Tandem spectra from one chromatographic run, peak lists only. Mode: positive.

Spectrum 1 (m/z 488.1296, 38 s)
strong (>30%): 112.038 204.063 277.079
medium (5-30%): 161.022 188.034 247.073 259.069 278.088
weak (<5%): 94.027 124.073 174.906 229.059 234.043 318.038

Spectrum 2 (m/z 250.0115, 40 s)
strong (>30%): 207.025
medium (5-30%): 84.960 104.108 130.983 153.018 165.045 166.052 178.086 179.030 186.994 189.016 200.921 205.005 205.031 207.116 218.932 228.914 232.157 232.931 233.004
weak (<5%): 214.017 226.923

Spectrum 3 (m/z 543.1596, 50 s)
strong (>30%): 110.061 138.055 166.050 194.045
medium (5-30%): 97.040 115.051 126.068 127.051 168.042 169.046 170.057 178.051 212.058 351.948
weak (<5%): 86.024 97.030 246.953

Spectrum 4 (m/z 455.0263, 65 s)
strong (>30%): 163.039 294.095
medium (5-30%): 138.057 145.030 164.044 171.067 177.057 234.971 237.011 252.983 255.021 275.976 411.066
weak (<5%): 157.051 168.131 235.967 289.914 355.695 409.030

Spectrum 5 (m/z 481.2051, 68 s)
strong (>30%): 277.129 319.152
medium (5-30%): 140.070 278.136 302.123 303.131 320.155
weak (<5%): 84.082 259.120

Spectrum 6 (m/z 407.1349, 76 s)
strong (>30%): 182.045 210.040 228.051
medium (5-30%): 85.029 150.021 167.024 183.051 211.046
weak (<5%): 106.030 125.073 154.051 212.070 229.056 237.010

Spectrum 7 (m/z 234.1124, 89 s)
strong (>30%): 84.960 177.055 210.951 211.977 225.956
medium (5-30%): 88.022 140.072 155.975 166.052 175.077 178.051 179.109 193.932 196.955 211.944 214.967 225.935 226.963 228.965 229.990 230.962 230.985

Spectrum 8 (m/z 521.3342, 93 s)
strong (>30%): 102.091 485.359
medium (5-30%): 163.039 302.196 486.362
weak (<5%): 103.096 123.118 184.172 487.373

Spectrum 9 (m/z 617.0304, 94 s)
strong (>30%): 150.992 163.039 237.007 255.018 264.986 454.998
medium (5-30%): 100.992 112.991 131.002 132.981 149.012 158.997 177.010 190.986 208.997 219.000 220.997 273.028 282.997 322.993 436.988 456.001

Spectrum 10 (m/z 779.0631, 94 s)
strong (>30%): 163.039 237.007 255.017 454.998
medium (5-30%): 131.003 135.044 145.028 150.992 158.997 164.042 177.007 218.997 221.000 238.011 264.986 273.028 275.024 293.033 295.012 409.009 436.988 456.002

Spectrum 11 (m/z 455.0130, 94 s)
strong (>30%): 163.039 237.007 255.018 273.028
medium (5-30%): 145.030 158.998 164.045 177.009 202.989 218.997 238.015 256.025 274.037 321.028 339.038
weak (<5%): 135.045 177.056 211.030 275.028 293.037 295.015 303.020

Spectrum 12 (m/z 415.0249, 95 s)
strong (>30%): 163.039
medium (5-30%): 119.009 132.987 135.044 145.029 164.042 225.017 234.983
weak (<5%): 103.014 117.035 223.021 283.023 305.028

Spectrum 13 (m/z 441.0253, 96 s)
strong (>30%): 163.039
medium (5-30%): 102.092 135.044 145.029 164.043 223.022 259.018 261.035 305.023
weak (<5%): 117.035 287.016

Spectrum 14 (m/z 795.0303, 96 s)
strong (>30%): 163.042 234.973 252.984 291.000 378.990 424.980
medium (5-30%): 135.046 145.031 164.045 235.977 248.952 251.976 253.987 276.984 292.004 316.981 317.981 318.993 380.002 406.970 425.992
weak (<5%): 292.978

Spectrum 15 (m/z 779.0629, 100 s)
strong (>30%): 163.039 237.007 255.017 454.997
medium (5-30%): 131.003 135.046 145.030 150.993 158.998 177.009 198.131 218.999 220.999 238.014 264.990 273.030 313.025 335.009 367.714 409.012 436.996 637.823

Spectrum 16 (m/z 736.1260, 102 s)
strong (>30%): 366.080 395.133
medium (5-30%): 147.046 163.039 185.045 221.015 240.018 264.022 280.018 282.033 298.027 322.024 340.041 367.083 400.041 410.109 556.075 572.065
weak (<5%): 224.026 258.031 382.029 557.086

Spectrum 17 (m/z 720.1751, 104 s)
strong (>30%): 366.080
medium (5-30%): 185.042 231.047 367.083 377.085
weak (<5%): 147.046 186.018 203.056 366.016 366.038 368.091 378.088

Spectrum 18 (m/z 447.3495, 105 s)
strong (>30%): 163.039 224.056 242.070 375.124
medium (5-30%): 84.082 138.057 139.041 140.084 147.045 154.051 166.051 194.047 195.051 216.129 237.090 280.952 376.126

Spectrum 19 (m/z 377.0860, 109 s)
strong (>30%): 147.044 169.026 231.011 377.085
medium (5-30%): 84.081 140.071 148.049 170.032 215.056 230.990 232.019
weak (<5%): 119.050 163.040 212.095 231.997 359.079

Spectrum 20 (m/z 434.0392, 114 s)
strong (>30%): 239.023 257.033
medium (5-30%): 102.091 140.072 147.044 184.976 202.986 221.014 239.001 240.027 258.037 284.076 305.033 323.043
weak (<5%): 130.051 150.057 158.999 177.010 238.075 248.058 259.012 349.029

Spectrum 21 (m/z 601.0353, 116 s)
strong (>30%): 147.044 454.998
medium (5-30%): 86.097 112.992 119.049 131.002 132.983 148.047 149.012 150.992 158.997 177.007 178.050 207.018 208.997 220.999 221.016 239.024 257.033 264.986 282.997 436.988

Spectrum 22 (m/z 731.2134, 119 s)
strong (>30%): 178.050
medium (5-30%): 150.055 166.050 179.053 194.045 196.061 212.055
weak (<5%): 195.048 197.064

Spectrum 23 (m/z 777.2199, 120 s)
strong (>30%): 166.050 194.045 196.060 212.055 224.055
medium (5-30%): 123.044 137.047 153.054 167.053 181.037 195.048 197.064 225.059 242.066
weak (<5%): 95.049 110.060 122.060 138.055 213.059 243.069

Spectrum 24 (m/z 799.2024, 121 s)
strong (>30%): 185.042 231.048 426.101
medium (5-30%): 186.046 191.055 203.053 396.090 427.104
weak (<5%): 97.026 166.050 169.047 190.047 209.985 218.043 232.051 246.037 266.982 397.094 409.099 428.109 495.083

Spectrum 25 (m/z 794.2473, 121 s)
strong (>30%): 196.060 224.055 242.066
medium (5-30%): 166.050 181.037 194.045 197.064 212.055 225.059 243.069
weak (<5%): 85.028 137.047 153.054 195.049

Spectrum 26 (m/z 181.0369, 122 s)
strong (>30%): 163.039 166.014 181.037
medium (5-30%): 95.013 113.964 145.029 167.017
weak (<5%): 80.013 131.974 135.044 137.012 137.047 141.959 146.017 159.969 164.043 165.039 166.050

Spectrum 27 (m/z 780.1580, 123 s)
strong (>30%): 185.042 231.048 396.091
medium (5-30%): 145.029 166.052 177.055 186.046 194.045 199.036 203.053 224.056 232.051 379.089 397.094
weak (<5%): 85.029 196.062 212.059 216.027 231.015 396.043 407.065 426.107

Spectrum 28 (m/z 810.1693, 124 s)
strong (>30%): 177.055 185.042 231.048 426.101
medium (5-30%): 145.028 166.050 186.049 191.055 196.061 203.053 224.056 427.105
weak (<5%): 117.035 199.038 218.045 266.987 409.106 426.046

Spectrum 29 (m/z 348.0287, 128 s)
strong (>30%): 181.990 209.985 239.996 255.990 265.974
medium (5-30%): 90.948 95.049 128.963 151.979 164.034 210.988 212.001 212.985 221.985 225.980 230.995 237.980 243.974 283.985 285.985 307.000 325.012

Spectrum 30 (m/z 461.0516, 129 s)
strong (>30%): 84.960 224.023 240.018 242.034 258.028 277.997 296.007
medium (5-30%): 102.970 103.040 120.982 166.050 194.012 209.000 212.023 214.015 215.023 225.030 227.014 228.018 241.028 268.012 387.050

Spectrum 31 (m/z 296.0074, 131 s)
strong (>30%): 84.960 256.020
medium (5-30%): 102.970 120.981 200.030 232.928 274.030 277.997 296.007
weak (<5%): 198.035 201.037 222.991 240.019 241.002 246.035 250.939 254.024 258.028 268.013

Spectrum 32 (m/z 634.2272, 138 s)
strong (>30%): 149.060 209.081
medium (5-30%): 93.034 106.041 121.065 125.060 153.091 177.055 181.086 198.053 210.084 216.063 314.170
weak (<5%): 150.065 178.058 182.093 217.119 447.345

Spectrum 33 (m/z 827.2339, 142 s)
strong (>30%): 185.042 231.048 379.088 409.098 410.103
medium (5-30%): 95.010 96.018 97.026 113.021 125.021 127.037 128.045 141.052 157.047 158.055 169.047 186.049 230.042 246.037 260.053 380.092 440.116

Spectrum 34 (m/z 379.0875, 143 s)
strong (>30%): 152.057 169.047
medium (5-30%): 83.010 95.010 96.018 97.026 113.021 125.021 127.037 139.039 141.052 157.047 362.182 379.089
weak (<5%): 110.035 110.072 111.007 111.042 128.046 151.039 185.042 216.027

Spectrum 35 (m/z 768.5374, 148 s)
strong (>30%): 102.091 768.536
medium (5-30%): 84.081 103.096 123.118 128.108 184.170 202.107 302.201 385.270 467.350
weak (<5%): 81.071 166.161 386.277 468.359 585.391

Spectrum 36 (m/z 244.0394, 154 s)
strong (>30%): 198.007
medium (5-30%): 179.997 199.011 216.018
weak (<5%): 102.092 113.036 152.004 161.989 166.052 197.982 221.024

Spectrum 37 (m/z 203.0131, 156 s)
strong (>30%): 141.026 150.031
medium (5-30%): 84.960 118.023 127.029 139.982 159.036 162.007 198.007
weak (<5%): 126.068 143.998

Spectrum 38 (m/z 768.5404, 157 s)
strong (>30%): 102.091 768.537
medium (5-30%): 84.082 123.118 184.172 202.110 385.276 467.357
weak (<5%): 81.071 89.060 103.096 128.108 302.201 373.675 424.411 585.388

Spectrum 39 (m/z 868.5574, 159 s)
strong (>30%): 84.082 102.091 202.108 868.561
medium (5-30%): 123.118 145.050 184.171 284.190 286.745 385.276 472.688 485.290 639.807

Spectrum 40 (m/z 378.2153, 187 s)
strong (>30%): 136.062 337.123
medium (5-30%): 137.067 178.089 193.125 213.127 336.126
weak (<5%): 81.034 164.047 191.123 206.058 338.129 342.149 362.274

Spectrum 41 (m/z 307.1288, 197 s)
strong (>30%): 166.050 307.128
medium (5-30%): 97.066 115.075 138.055 167.056 193.064 273.189
weak (<5%): 81.070 93.071 95.086 105.071 107.050 110.061 114.092 119.086 121.066 133.102 151.089 159.082 163.114 263.143

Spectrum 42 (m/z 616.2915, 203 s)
strong (>30%): 140.069 291.194 451.227 452.230 469.236
medium (5-30%): 81.071 119.087 145.062 231.047 268.090 273.189 280.138 298.151 321.191 322.186 470.246
weak (<5%): 105.070 331.178 348.202 368.277 382.160 541.269

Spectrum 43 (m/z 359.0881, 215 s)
strong (>30%): 166.050
medium (5-30%): 138.057 167.054 194.045 224.943
weak (<5%): 81.071 93.070 95.050 110.061 191.108 206.931

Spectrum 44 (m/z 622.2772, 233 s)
strong (>30%): 493.235 494.236 622.277
medium (5-30%): 184.076 221.056 251.067 278.074 349.181 475.232 577.263 604.278
weak (<5%): 120.111 167.045 191.043 193.044 203.046 279.060 299.113 347.170 374.217 476.228 495.241

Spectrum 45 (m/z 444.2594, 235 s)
strong (>30%): 152.057 426.250
medium (5-30%): 136.062 153.062 242.175 288.180 427.254 444.261
weak (<5%): 81.070 119.087 153.042 177.057 210.151 228.160 428.266

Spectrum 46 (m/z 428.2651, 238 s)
strong (>30%): 136.062
medium (5-30%): 198.188 428.266
weak (<5%): 81.071 121.065 137.066 275.205

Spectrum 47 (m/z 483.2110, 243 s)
strong (>30%): 371.220
medium (5-30%): 134.983 372.222
weak (<5%): 81.071 113.000 137.061 140.069 169.028 270.183 275.204 278.186 373.227

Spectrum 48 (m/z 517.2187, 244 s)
strong (>30%): 405.225
medium (5-30%): 137.060 184.076 349.205 406.228 517.217
weak (<5%): 81.071 121.066 134.983 305.105 405.176 423.241

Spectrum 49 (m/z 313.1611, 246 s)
strong (>30%): 209.115
medium (5-30%): 84.961 192.913 194.157 210.118 232.932 236.168 248.900 266.916
weak (<5%): 95.086 152.145 159.022 210.924 220.909 250.904 266.889 267.934

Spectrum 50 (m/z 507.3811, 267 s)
strong (>30%): 84.081
medium (5-30%): 152.058 156.966 291.197 395.261 507.385
weak (<5%): 81.071 85.085 86.046 95.087 110.097 112.113 124.939 172.855 228.163 410.298 436.313 477.206

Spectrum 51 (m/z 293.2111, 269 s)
strong (>30%): 79.054 81.070 107.086 133.101 149.096 275.200 276.204 293.215
medium (5-30%): 93.070 95.049 95.086 97.066 97.102 105.070 119.086 121.103 125.096 145.101 147.117 151.112 159.119 163.112

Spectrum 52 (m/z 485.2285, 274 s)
strong (>30%): 373.235 374.240
medium (5-30%): 95.086 121.066 134.982 220.938 371.156 469.242 485.236
weak (<5%): 79.055 81.070 90.978 91.055 93.071 119.086 131.087 179.145 303.197 342.104 342.212 350.899 447.352

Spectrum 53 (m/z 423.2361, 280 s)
strong (>30%): 236.164 423.236
medium (5-30%): 83.086 90.977 133.103 150.130 193.125 220.938 225.152 258.149 283.125 288.924 355.190 356.191
weak (<5%): 80.949 85.114 233.135

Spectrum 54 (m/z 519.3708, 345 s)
strong (>30%): 306.125 362.188 363.194 418.251 474.313
medium (5-30%): 250.063 307.133 419.255 475.317
weak (<5%): 223.144 251.049 251.070 364.199 409.278 418.199 420.257 476.318

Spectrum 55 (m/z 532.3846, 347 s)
strong (>30%): 213.076
medium (5-30%): 121.065 139.075 149.060 167.070 177.055 185.081 195.065 214.079 269.138
weak (<5%): 123.081 143.016 169.086 270.142 287.154 343.211 399.275 447.347

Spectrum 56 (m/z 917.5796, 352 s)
strong (>30%): 551.266 552.271
medium (5-30%): 479.244 537.251 553.275 579.262 607.253 621.271 622.274 639.282 640.285 917.579
weak (<5%): 480.248 493.261 503.247 519.242 547.232 561.251 580.263 638.273 830.570 831.573

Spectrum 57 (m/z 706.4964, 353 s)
strong (>30%): 383.141 439.203 495.266 551.328 607.391 663.454
medium (5-30%): 327.078 384.144 440.207 496.269 552.332 608.395 664.458
weak (<5%): 134.982 497.273 595.471 609.398

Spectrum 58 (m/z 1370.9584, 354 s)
strong (>30%): 439.203 495.266 496.269 551.328 607.392 608.395 663.454 664.458
medium (5-30%): 383.141 440.207 552.332 665.460 708.512
weak (<5%): 327.079 384.143 497.273 553.333 573.491 609.397 709.516

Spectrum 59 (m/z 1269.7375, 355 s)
strong (>30%): 607.292 608.295
medium (5-30%): 547.271 548.273
weak (<5%): 460.224 461.233 609.297

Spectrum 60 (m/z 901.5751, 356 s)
strong (>30%): 531.239 563.267 591.262 592.265 623.287
medium (5-30%): 81.071 95.087 485.244 503.245 515.245 532.242 537.260 549.259 559.233 564.271 565.265 593.277 603.538 622.277 624.291 625.271 901.580

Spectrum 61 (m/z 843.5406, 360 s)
strong (>30%): 219.175 564.237 565.244 566.247 843.541
medium (5-30%): 163.114 220.178 262.256 280.268 463.211 464.215 490.238 491.221 492.214 501.238 503.249 504.248 536.246 537.249 538.256 567.264 664.625

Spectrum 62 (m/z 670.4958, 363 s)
strong (>30%): 237.076 294.133 295.136 312.143 610.472
medium (5-30%): 182.084 202.126 210.079 211.061 228.087 230.121 248.132 255.087 266.143 284.150 313.148 350.203 393.136 396.275 452.345 498.352 611.470

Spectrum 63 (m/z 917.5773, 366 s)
strong (>30%): 503.244 551.266 552.271 565.245 579.261 581.239 599.252 621.271 622.275 639.282 640.284 917.580
medium (5-30%): 465.227 479.253 504.248 561.249 566.249 580.267 590.254 607.252 859.542 877.540

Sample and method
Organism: Zea mays
Instrument: Q-Exactive
Preparation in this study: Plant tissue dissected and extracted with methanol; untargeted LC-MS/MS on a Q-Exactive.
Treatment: untreated control
Extract: methanol
Material: corn plant tissue
Project: Corn-Bacillus Interaction V
Keywords: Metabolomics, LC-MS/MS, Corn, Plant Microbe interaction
